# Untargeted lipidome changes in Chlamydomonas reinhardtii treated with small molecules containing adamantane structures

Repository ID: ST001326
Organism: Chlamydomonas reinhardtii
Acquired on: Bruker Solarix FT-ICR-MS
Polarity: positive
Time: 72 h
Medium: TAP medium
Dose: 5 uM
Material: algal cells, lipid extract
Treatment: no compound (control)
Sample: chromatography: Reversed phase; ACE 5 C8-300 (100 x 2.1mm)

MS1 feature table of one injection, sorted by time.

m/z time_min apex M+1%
1928.079 0.18 4.0e6 -
646.108 0.23 2.8e6 -
1944.817 0.27 2.8e6 -
645.556 0.34 2.5e6 -
645.090 0.34 1.8e6 -
645.114 0.39 1.9e6 -
645.566 0.48 2.5e6 -
645.587 0.53 2.4e6 -
645.527 0.54 2.4e6 -
1932.263 0.57 5.1e6 -
645.549 0.59 2.7e6 -
645.085 0.59 2.2e6 -
1940.630 0.65 4.5e6 -
645.596 0.65 1.8e6 -
645.702 0.68 2.1e6 -
645.651 0.69 2.8e6 -
645.186 0.69 2.1e6 -
1944.842 0.72 2.9e6 -
646.053 0.72 2.1e6 -
1936.438 0.73 5.5e6 -
1923.963 0.75 2.9e6 -
1944.834 0.90 2.8e6 -
645.821 0.90 2.5e6 -
764.310 0.94 1.9e6 -
644.637 1.02 2.1e6 -
1940.630 1.05 4.5e6 -
1928.097 1.05 4.2e6 -
645.118 1.06 3.0e6 -
1932.253 1.08 5.1e6 -
1923.991 1.10 2.7e6 -
644.976 1.11 2.2e6 -
644.945 1.13 2.5e6 -
1944.875 1.16 2.8e6 -
644.481 1.16 1.9e6 -
1932.312 1.22 4.9e6 -
644.997 1.33 2.9e6 -
644.535 1.33 2.2e6 -
1944.895 1.38 2.9e6 -
1940.712 1.45 4.4e6 -
644.931 1.47 2.6e6 -
1936.533 1.50 5.4e6 -
1932.356 1.51 4.8e6 -
1940.725 1.51 4.5e6 -
1924.061 1.51 2.9e6 -
644.401 1.54 1.9e6 -
1944.946 1.55 2.7e6 -
645.301 1.65 2.1e6 -
644.854 1.72 2.2e6 -
1932.351 1.74 4.9e6 -
644.341 1.74 2.0e6 -
645.272 1.74 1.9e6 -
1944.924 1.77 2.8e6 -
1936.524 1.80 5.5e6 -
1928.197 1.80 4.2e6 -
1932.336 1.86 4.9e6 -
644.737 1.94 3.0e6 -
644.277 1.94 2.1e6 -
1932.357 1.98 4.9e6 -
1928.200 1.98 4.1e6 -
645.192 2.00 2.2e6 -
1924.061 2.01 2.9e6 -
1944.937 2.03 2.8e6 -
1940.725 2.04 4.4e6 -
1936.531 2.06 5.5e6 -
644.721 2.06 2.9e6 -
1944.893 2.11 2.9e6 -
645.148 2.11 2.0e6 -
644.685 2.13 2.6e6 -
645.124 2.22 2.1e6 -
644.198 2.22 2.0e6 -
644.248 2.28 2.1e6 -
1928.157 2.34 4.3e6 -
1936.489 2.36 5.5e6 -
1924.019 2.39 2.9e6 -
644.759 2.39 2.8e6 -
644.296 2.39 2.1e6 -
645.223 2.39 1.9e6 -
1932.314 2.42 5.0e6 -
1940.683 2.42 4.5e6 -
645.162 2.43 1.8e6 -
1932.346 2.46 5.0e6 -
1936.521 2.51 5.4e6 -
1940.715 2.55 4.4e6 -
1928.190 2.55 4.2e6 -
1944.924 2.55 2.8e6 -
1940.735 2.56 4.5e6 -
1928.210 2.58 4.1e6 -
643.969 2.59 1.8e6 -
1924.051 2.61 2.8e6 -
1924.059 2.68 2.8e6 -
644.500 2.71 2.4e6 -
644.973 2.73 2.2e6 -
644.459 2.76 2.2e6 -
644.401 2.79 2.9e6 -
644.426 2.81 2.5e6 -
644.497 2.85 2.5e6 -
1944.944 2.87 2.7e6 -
1936.542 2.92 5.4e6 -
1932.366 2.92 4.9e6 -
1924.067 2.94 2.9e6 -
645.574 2.95 2.0e6 -
645.154 2.99 2.7e6 -
645.181 3.03 2.7e6 -
1932.382 3.05 4.9e6 -
1940.752 3.06 4.4e6 -
1936.557 3.07 5.5e6 -
1944.962 3.10 2.7e6 -
645.578 3.13 2.2e6 -
1928.224 3.15 4.2e6 -
645.163 3.22 2.8e6 -
1924.090 3.23 2.8e6 -
644.701 3.23 2.2e6 -
645.627 3.23 2.1e6 -
645.223 3.24 2.0e6 -
1936.532 3.29 5.5e6 -
1940.726 3.29 4.5e6 -
1924.059 3.29 2.8e6 -
645.276 3.36 1.8e6 -
1936.569 3.38 5.6e6 -
1932.360 3.41 5.0e6 -
1940.752 3.45 4.5e6 -
1928.233 3.45 4.4e6 -
1932.394 3.50 5.1e6 -
1944.971 3.50 2.9e6 -
644.726 3.61 1.9e6 -
1940.766 3.63 4.6e6 -
1928.240 3.63 4.2e6 -
1924.101 3.64 2.9e6 -
645.736 3.69 2.1e6 -
644.833 3.71 2.4e6 -
1932.352 3.74 5.1e6 -
1944.928 3.75 2.8e6 -
644.822 3.78 1.9e6 -
645.751 3.78 1.9e6 -
1940.714 3.82 4.6e6 -
1924.081 3.90 2.9e6 -
1936.544 3.92 5.5e6 -
1932.368 3.92 5.1e6 -
1928.208 3.96 4.3e6 -
1944.943 3.96 2.9e6 -
1924.066 4.02 2.8e6 -
1940.741 4.07 4.4e6 -
644.682 4.07 2.1e6 20
1940.703 4.26 4.4e6 -
645.346 4.30 1.9e6 -
645.371 4.31 2.9e6 -
1928.179 4.39 4.1e6 -
1928.141 4.47 4.2e6 -
645.777 4.47 2.1e6 -
645.328 4.49 2.1e6 -
645.311 4.50 2.9e6 -
1944.884 4.52 2.8e6 -
1932.310 4.62 5.1e6 -
645.396 4.66 2.5e6 -
645.445 4.69 1.8e6 -
1936.491 4.70 5.5e6 -
645.353 4.70 2.9e6 -
1940.708 4.72 4.4e6 -
1928.177 4.72 4.1e6 -
1924.039 4.72 2.9e6 -
1940.681 4.73 4.6e6 -
1928.145 4.73 4.2e6 -
1936.513 4.77 5.4e6 -
1924.008 4.82 2.8e6 -
1928.150 4.86 4.2e6 -
645.192 4.88 2.6e6 -
763.535 4.94 1.7e6 -
645.258 4.96 2.6e6 -
645.718 4.96 2.2e6 -
644.791 4.96 1.9e6 -
1928.152 5.09 4.2e6 -
1932.312 5.13 5.0e6 -
645.265 5.21 2.2e6 -
645.733 5.21 1.8e6 -
644.834 5.28 2.0e6 -
645.344 5.32 2.6e6 -
1936.487 5.33 5.4e6 -
645.409 5.33 2.0e6 -
1924.013 5.34 3.0e6 -
1944.887 5.34 2.8e6 -
645.372 5.37 1.9e6 -
1940.680 5.38 4.6e6 -
644.835 5.42 1.9e6 -
645.355 5.44 2.5e6 -
1940.614 5.63 4.4e6 -
645.304 5.63 2.2e6 -
645.827 5.65 2.1e6 -
644.895 5.65 2.0e6 -
645.494 5.70 2.8e6 -
645.903 5.80 2.0e6 -
645.571 5.86 2.0e6 -
645.993 5.91 1.8e6 -
1936.430 5.94 5.6e6 -
645.536 6.00 2.9e6 -
645.072 6.00 2.2e6 -
646.003 6.00 2.1e6 -
1936.395 6.02 5.6e6 -
1932.220 6.02 5.2e6 -
1940.588 6.04 4.6e6 -
1928.098 6.04 4.4e6 -
